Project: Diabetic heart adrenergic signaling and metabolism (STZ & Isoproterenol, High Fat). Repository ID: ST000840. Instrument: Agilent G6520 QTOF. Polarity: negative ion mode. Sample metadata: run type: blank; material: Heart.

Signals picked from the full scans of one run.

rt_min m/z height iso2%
3.11 303.189 3.0e3 -
3.11 686.402 1.8e3 -
3.11 709.350 1.8e3 -
3.13 505.314 5.1e3 -
3.13 183.002 2.5e3 -
3.13 493.289 2.1e3 -
3.15 468.285 3.4e3 -
3.15 560.310 2.0e3 -
3.15 307.144 1.8e3 -
3.15 158.110 1.5e3 -
3.16 410.148 3.4e3 -
3.16 410.217 2.7e3 -
3.18 390.251 3.1e3 -
3.18 1150.020 2.0e3 -
3.18 559.313 1.8e3 -
3.19 275.155 5.8e3 -
3.19 291.026 2.2e3 -
3.21 388.235 6.4e3 -
3.21 746.525 2.2e3 -
3.21 309.085 1.9e3 -
3.21 391.265 1.8e3 -
3.23 257.012 2.3e3 -
3.23 832.519 2.1e3 -
3.24 785.550 2.6e3 -
3.24 446.314 2.3e3 -
3.24 315.117 1.5e3 -
3.24 472.324 1.4e3 -
3.26 245.001 6.1e3 -
3.26 362.221 5.2e3 -
3.26 425.183 2.5e3 -
3.26 307.015 2.1e3 -
3.26 787.532 1.4e3 -
3.28 123.037 5.9e3 -
3.28 283.017 3.7e3 -
3.28 269.004 3.5e3 -
3.28 218.022 2.5e3 -
3.28 447.320 1.5e3 -
3.28 471.061 1.5e3 -
3.29 351.096 6.1e3 -
3.29 341.144 3.6e3 -
3.29 269.235 2.5e3 -
3.29 147.073 2.4e3 -
3.29 318.993 2.0e3 -
3.29 687.506 1.8e3 -
3.29 168.980 1.8e3 -
3.31 423.170 3.9e3 -
3.31 350.100 1.9e3 -
3.33 555.135 3.1e3 -
3.33 750.521 2.3e3 -
3.33 149.051 1.8e3 -
3.33 224.924 1.5e3 -
3.34 673.502 4.5e3 -
3.34 176.943 2.1e3 -
3.34 547.149 1.9e3 -
3.34 786.543 1.6e3 -
3.34 148.044 1.6e3 -
3.36 602.432 5.5e3 -
3.36 495.295 2.2e3 -
3.36 248.963 2.0e3 -
3.36 295.215 1.5e3 -
3.38 266.875 6.0e3 -
3.38 264.878 4.5e3 -
3.38 566.326 1.9e3 -
3.38 394.317 1.5e3 -
3.39 435.331 5.5e3 -
3.39 283.095 1.8e3 -
3.39 392.297 1.7e3 -
3.39 392.102 1.6e3 -
3.41 121.058 3.9e3 -
3.41 862.531 3.2e3 -
3.41 509.288 2.6e3 -
3.41 1067.676 2.2e3 106
3.41 628.446 2.0e3 -
3.41 391.272 1.9e3 -
3.41 1121.983 1.7e3 -
3.41 757.278 1.4e3 -
3.43 310.824 5.7e3 -
3.43 749.522 5.5e3 -
3.43 313.225 4.0e3 -
3.43 363.195 3.1e3 -
3.43 137.052 3.0e3 -
3.43 365.200 2.1e3 -
3.43 735.265 1.7e3 -
3.43 1055.674 1.6e3 -
3.43 660.484 1.5e3 -
3.43 611.207 1.5e3 -
3.44 359.279 6.1e3 -
3.44 312.823 3.1e3 -
3.44 861.562 2.5e3 -
3.44 737.289 2.3e3 -
3.44 759.293 2.0e3 -
3.44 321.220 1.8e3 -
3.44 415.302 1.7e3 -
3.44 1057.692 1.6e3 -
3.44 417.308 1.5e3 -
3.46 715.466 3.5e3 -
3.46 308.826 2.6e3 -
3.46 445.346 2.6e3 -
3.46 884.558 2.2e3 -
3.46 712.469 2.1e3 -
3.46 449.342 2.1e3 -
3.46 1119.970 1.9e3 -
3.46 863.527 1.6e3 -
3.46 257.002 1.6e3 -
3.46 318.995 1.6e3 -
3.46 818.590 1.5e3 -
3.48 211.014 4.1e3 -
3.48 836.523 4.1e3 -
3.48 487.294 3.4e3 -
3.48 812.510 3.1e3 -
3.48 311.143 2.5e3 -
3.48 356.104 2.4e3 -
3.48 486.288 2.3e3 -
3.48 212.078 2.2e3 -
3.48 613.220 1.6e3 -
3.49 211.993 6.4e3 -
3.49 229.007 6.1e3 -
3.49 860.556 4.3e3 -
3.49 139.032 2.7e3 -
3.49 485.291 2.4e3 -
3.49 431.332 2.3e3 -
3.49 474.342 1.8e3 -
3.49 399.325 1.7e3 -
3.49 506.306 1.6e3 -
3.49 385.217 1.5e3 -
3.51 864.508 3.0e3 -
3.51 259.231 2.5e3 -
3.51 438.347 2.3e3 -
3.51 170.070 2.0e3 -
3.51 124.009 1.7e3 -
3.53 788.487 4.1e3 -
3.53 407.336 4.0e3 -
3.53 413.344 3.7e3 -
3.53 427.359 3.4e3 -
3.53 419.334 2.6e3 -
3.53 132.084 2.5e3 -
3.53 349.259 1.8e3 -
3.53 285.085 1.5e3 -
3.54 739.485 3.2e3 -
3.54 425.350 3.0e3 -
3.54 387.309 1.5e3 -
3.56 395.334 2.5e3 -
3.56 424.366 1.7e3 -
3.56 361.292 1.5e3 -
3.58 335.280 3.3e3 -
3.58 151.052 1.9e3 -
3.58 381.321 1.6e3 -
3.59 398.340 3.9e3 -
3.59 291.219 2.7e3 -
3.59 687.399 2.2e3 -
3.59 312.282 2.0e3 -
3.59 225.211 1.9e3 -
3.59 740.490 1.7e3 -
3.61 105.028 2.9e3 -
3.61 875.529 2.2e3 -
3.61 887.533 2.0e3 -
3.61 888.539 2.0e3 -
3.61 364.242 1.6e3 -
3.63 375.213 4.5e3 -
3.63 244.956 3.4e3 -
3.63 106.036 3.3e3 -
3.63 492.082 2.6e3 -
3.63 555.106 2.4e3 -
3.63 383.319 2.0e3 -
3.63 451.276 1.5e3 -
3.64 423.364 5.2e3 -
3.64 339.193 4.6e3 -
3.64 361.220 4.4e3 -
3.64 969.766 4.3e3 -
3.64 889.545 3.2e3 -
3.64 776.546 2.7e3 -
3.64 263.225 2.1e3 -
3.64 979.754 2.1e3 -
3.64 800.538 1.5e3 -
3.64 376.210 1.5e3 -
3.66 581.433 4.0e3 -
3.66 433.341 3.1e3 -
3.66 365.226 2.8e3 -
3.66 967.751 2.3e3 -
3.66 323.249 2.1e3 -
3.66 432.295 1.9e3 -
3.66 298.254 1.9e3 -
3.66 443.287 1.8e3 -
3.66 240.974 1.5e3 -
3.68 242.985 3.5e3 -
3.68 317.208 3.2e3 -
3.68 341.203 3.1e3 -
3.68 1060.760 3.0e3 -
3.68 420.294 2.0e3 -
3.68 261.209 1.6e3 -
3.69 439.361 6.3e3 -
3.69 1010.747 2.6e3 46
3.69 587.479 2.4e3 -
3.69 1008.734 2.3e3 -
3.69 315.196 2.2e3 -
3.69 1058.745 1.7e3 -
3.69 971.777 1.6e3 -
3.69 1084.767 1.5e3 85
3.69 418.278 1.5e3 -
3.71 165.083 6.3e3 -
